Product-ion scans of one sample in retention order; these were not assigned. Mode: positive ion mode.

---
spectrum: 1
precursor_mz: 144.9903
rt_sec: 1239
Mz: [144.9914, 84.9591, 116.9484, 55.0026, 125.9351, 100.9304, 118.9652, 99.0417, 126.9887, 112.9667, 127.0378, 98.9745, 94.9622, 112.9350, 127.9624, 101.9822, 88.9595]
height: [999, 264, 140, 131, 118, 116, 100, 98, 91, 79, 58, 45, 37, 36, 16, 13, 8]

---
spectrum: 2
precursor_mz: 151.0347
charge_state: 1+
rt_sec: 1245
Mz: [100.9316, 103.0125, 118.9218, 86.9541, 133.0193, 122.9459, 88.9966, 56.9412, 88.9117, 73.0023, 133.0065, 109.9382, 118.9729, 132.9018, 68.9809, 104.9941, 60.9354, 88.9672, 122.9655, 106.9445, 72.9367, 78.9849, 74.9990, 106.9779, 60.9856, 55.9323, 58.9590, 74.9521]
height: [999, 576, 279, 275, 199, 188, 172, 155, 151, 124, 110, 109, 108, 98, 94, 93, 87, 83, 63, 61, 59, 53, 50, 45, 41, 36, 32, 23]

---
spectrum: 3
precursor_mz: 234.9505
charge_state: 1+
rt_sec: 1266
Mz: [198.9299, 216.9423, 199.9317, 84.9567, 202.8910, 190.9401, 162.9444, 188.9283, 198.9992, 189.0408, 198.8851, 72.0830, 100.9671, 180.9699, 180.9188, 139.9514, 97.9388, 184.9597, 190.2003, 71.0891]
height: [999, 824, 319, 272, 228, 219, 176, 171, 151, 137, 85, 82, 71, 63, 62, 53, 38, 33, 22, 21]

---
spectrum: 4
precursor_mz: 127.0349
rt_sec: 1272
Mz: [127.0351, 109.0255, 95.0077, 108.9845, 107.0056, 108.9122, 90.9016, 117.9472, 108.9516, 76.9255, 77.0170, 109.0637]
height: [999, 352, 194, 54, 42, 37, 33, 27, 19, 15, 14, 8]

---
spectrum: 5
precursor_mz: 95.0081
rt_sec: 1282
Mz: [95.0082, 92.9920, 75.0039, 62.9812, 76.9289, 76.9602, 64.9989, 93.0284]
height: [999, 222, 101, 60, 34, 28, 11, 5]

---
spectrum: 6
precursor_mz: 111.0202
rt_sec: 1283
Mz: [93.0121, 111.0220, 92.9418, 87.9978, 75.0015, 60.9845, 92.9762, 82.9856]
height: [999, 314, 80, 45, 44, 33, 33, 26]

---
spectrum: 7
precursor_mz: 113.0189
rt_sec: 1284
Mz: [95.0078, 113.0182, 84.9592, 94.9370, 84.9777, 68.9805, 90.9775, 56.9398, 80.9906, 94.9718]
height: [999, 708, 517, 155, 87, 75, 74, 47, 39, 30]

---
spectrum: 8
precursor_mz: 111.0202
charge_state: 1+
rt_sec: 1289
Mz: [75.0017, 93.0128, 60.9863, 62.9893, 92.9999, 78.9959, 74.9310, 62.9982, 78.9831, 90.9951, 69.0422, 58.9240, 55.0539, 102.9256, 87.9904, 92.9478, 60.9495]
height: [999, 600, 342, 256, 238, 176, 146, 134, 120, 75, 68, 45, 39, 38, 30, 21, 20]

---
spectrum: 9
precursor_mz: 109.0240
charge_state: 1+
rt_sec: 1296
Mz: [79.0124, 59.0059, 77.0046, 61.0116, 76.9964, 58.9529, 62.9795, 60.9862, 81.9648, 80.9914, 56.9650, 109.0213, 90.9787, 90.9018, 61.0265, 77.0514, 50.0004, 86.9471]
height: [999, 738, 436, 433, 402, 369, 304, 300, 273, 189, 184, 140, 78, 67, 56, 51, 38, 21]

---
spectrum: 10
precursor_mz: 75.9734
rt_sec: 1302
Mz: [75.9735, 58.2843]
height: [999, 68]

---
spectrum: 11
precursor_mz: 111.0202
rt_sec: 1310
Mz: [93.0126, 111.0224, 75.0029, 92.9484, 84.9597, 101.9605, 92.9756, 62.9875]
height: [999, 741, 126, 83, 64, 39, 28, 25]

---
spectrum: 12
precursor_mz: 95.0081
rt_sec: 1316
Mz: [95.0090, 92.9937, 76.9978, 76.9632, 75.0004, 62.9810, 77.0333]
height: [999, 169, 157, 87, 80, 14, 8]

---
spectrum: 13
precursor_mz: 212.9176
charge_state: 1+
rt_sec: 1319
Mz: [84.9587, 194.9528, 194.9304, 138.9626, 162.9340, 182.9355, 134.9425, 150.9627, 132.9513, 166.9582, 138.8953, 164.9217, 134.9653, 138.9165, 166.9298, 121.0002, 148.9914, 163.0145, 148.9549, 168.9167, 148.9443, 155.0204, 180.8704, 136.9678, 147.0219, 164.9767, 127.1085, 150.9309, 158.9509, 151.9233, 180.9527, 116.9279, 194.8831, 196.1842, 120.9830, 180.9035]
height: [999, 452, 296, 196, 175, 147, 145, 137, 112, 107, 98, 92, 89, 88, 80, 78, 76, 74, 70, 68, 61, 60, 60, 59, 55, 52, 50, 49, 44, 37, 34, 31, 31, 31, 29, 26]

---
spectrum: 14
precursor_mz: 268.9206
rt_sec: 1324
Mz: [268.9221, 250.9623, 210.8889, 250.9095, 232.9388, 236.9007, 259.8766, 258.8342, 245.9325, 230.9529, 240.8992, 236.9214, 241.7827, 236.8636, 251.0120, 251.2212, 250.8744, 251.0735, 210.9562, 156.8311]
height: [999, 427, 322, 260, 138, 125, 95, 91, 82, 81, 75, 60, 55, 32, 21, 21, 19, 19, 18, 13]

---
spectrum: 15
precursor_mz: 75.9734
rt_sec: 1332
Mz: [75.9721, 69.2579]
height: [999, 42]

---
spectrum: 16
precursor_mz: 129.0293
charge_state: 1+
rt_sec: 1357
Mz: [56.9419, 97.0021, 100.9309, 84.9606, 83.0095, 76.9969, 56.9636, 79.0136, 96.9368, 110.9755, 82.9379, 72.9378, 92.9493, 94.9860, 111.0162, 55.9340, 78.9491]
height: [999, 405, 326, 195, 136, 102, 87, 78, 61, 59, 58, 46, 43, 40, 39, 30, 27]

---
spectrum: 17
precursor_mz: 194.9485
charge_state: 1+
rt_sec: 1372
Mz: [84.9590, 150.9630, 120.9534, 136.0465, 162.9988, 166.9583, 174.9214, 138.9633, 109.0262, 176.9597, 116.9828, 122.9690, 148.9559, 140.9252, 116.9287, 194.9483, 162.9302, 112.9657, 176.9831, 81.0346, 140.9621, 135.0416, 59.0725, 132.9595, 148.9196]
height: [999, 323, 150, 129, 118, 110, 107, 106, 72, 69, 67, 67, 67, 66, 61, 52, 52, 48, 47, 45, 40, 34, 32, 23, 21]

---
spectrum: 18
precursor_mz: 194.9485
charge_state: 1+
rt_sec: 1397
Mz: [84.9593, 150.9639, 166.9563, 158.9269, 116.9304, 194.9495, 116.9751, 158.9651, 132.9383, 147.0155, 176.9124, 148.9648, 86.9570, 148.9161, 98.9796, 122.9674, 156.9560, 58.0626, 140.9580, 138.9651, 104.9921, 106.9716, 144.9087, 177.0170, 84.9915]
height: [999, 259, 124, 120, 92, 88, 82, 77, 71, 70, 68, 66, 59, 57, 51, 44, 35, 32, 31, 30, 29, 27, 27, 25, 22]

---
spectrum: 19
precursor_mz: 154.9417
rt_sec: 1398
Mz: [123.0023, 136.9304, 122.9277, 154.9433, 136.9807, 137.0174, 95.0067, 84.9597, 124.9630, 135.0213, 113.0209, 98.9822, 90.9460, 99.0052, 126.9494, 108.9884, 109.0249, 98.9348, 76.9940]
height: [999, 387, 218, 164, 128, 115, 92, 83, 62, 62, 58, 47, 47, 40, 38, 31, 27, 21, 21]

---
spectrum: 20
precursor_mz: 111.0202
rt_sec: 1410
Mz: [93.0122, 111.0215, 92.9993, 92.9462, 75.0023, 60.9865, 63.0000]
height: [999, 792, 134, 30, 26, 23, 22]

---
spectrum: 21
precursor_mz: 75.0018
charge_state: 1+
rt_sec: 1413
Mz: [60.9870, 50.9704, 75.0016, 61.0106]
height: [999, 721, 143, 61]

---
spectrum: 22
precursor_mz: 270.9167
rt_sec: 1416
Mz: [270.9141, 252.9453, 84.9562, 143.9468, 253.2101, 227.9005, 243.9058, 83.0048, 250.9074, 253.0256, 253.7171, 206.9590, 253.2578, 205.8625, 238.9188, 102.0875, 247.7290, 240.0918, 143.9753]
height: [999, 258, 212, 114, 102, 99, 79, 51, 41, 37, 30, 29, 28, 22, 20, 19, 13, 13, 9]

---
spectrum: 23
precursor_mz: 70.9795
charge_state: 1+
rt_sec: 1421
Mz: [70.9803, 56.9655, 53.0382]
height: [999, 149, 93]

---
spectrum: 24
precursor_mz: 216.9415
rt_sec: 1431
Mz: [216.9392, 198.9838, 198.9360, 185.0032, 184.9271, 184.8811, 180.9465, 199.0190, 207.9295, 157.0429, 180.9690, 140.9706, 199.2333, 111.9827]
height: [999, 777, 384, 173, 129, 121, 106, 72, 67, 41, 37, 34, 18, 17]

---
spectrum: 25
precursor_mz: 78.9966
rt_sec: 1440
Mz: [78.9951, 60.9868, 76.9976, 56.9899, 65.2008]
height: [999, 249, 103, 45, 12]

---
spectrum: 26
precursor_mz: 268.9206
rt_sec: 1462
Mz: [268.9214, 250.9651, 250.9195, 232.8951, 170.0919, 208.9990, 222.9540, 232.9443, 249.9588, 236.9072, 103.0830, 252.1530, 91.0656]
height: [999, 442, 297, 180, 149, 135, 126, 122, 100, 90, 40, 33, 24]

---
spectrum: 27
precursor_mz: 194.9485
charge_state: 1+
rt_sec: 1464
Mz: [84.9595, 150.9615, 152.9953, 122.9689, 177.0120, 130.9664, 134.9250, 176.9579, 148.9597, 138.9603, 166.9580, 116.9730, 86.9602, 64.9764, 88.9797, 135.0414, 185.9199, 128.9176, 90.9782, 103.0075, 158.9640]
height: [999, 225, 142, 99, 88, 85, 81, 71, 68, 66, 62, 61, 53, 47, 45, 39, 38, 32, 31, 26, 22]

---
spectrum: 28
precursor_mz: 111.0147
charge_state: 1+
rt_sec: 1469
Mz: [75.0014, 60.9860, 93.0109, 78.9837, 62.9896, 62.9999, 92.9495, 90.9953, 74.9297, 78.9528, 68.9952, 92.8997, 60.9473, 78.9657, 87.9408, 65.9827, 88.9909]
height: [999, 404, 360, 192, 105, 70, 65, 60, 50, 37, 36, 33, 29, 29, 25, 25, 24]

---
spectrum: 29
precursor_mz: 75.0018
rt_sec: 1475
Mz: [75.0020, 56.9632]
height: [999, 339]

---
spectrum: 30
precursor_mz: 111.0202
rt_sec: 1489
Mz: [93.0118, 111.0214, 92.9488, 68.9818, 82.9862, 75.0016, 67.0132, 74.9310]
height: [999, 609, 94, 73, 67, 47, 36, 26]

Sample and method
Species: Mus musculus
Acquired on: 6545 Q-TOF LC/MS
Sample: health: ARDS model; latitude and longitude as deposited: 40.00 N, 83.02 W; treatment: sham (no EV treatment); extract: chloroform-methanol-water (1:3:1); material: bronchoalveolar lavage fluid
Title: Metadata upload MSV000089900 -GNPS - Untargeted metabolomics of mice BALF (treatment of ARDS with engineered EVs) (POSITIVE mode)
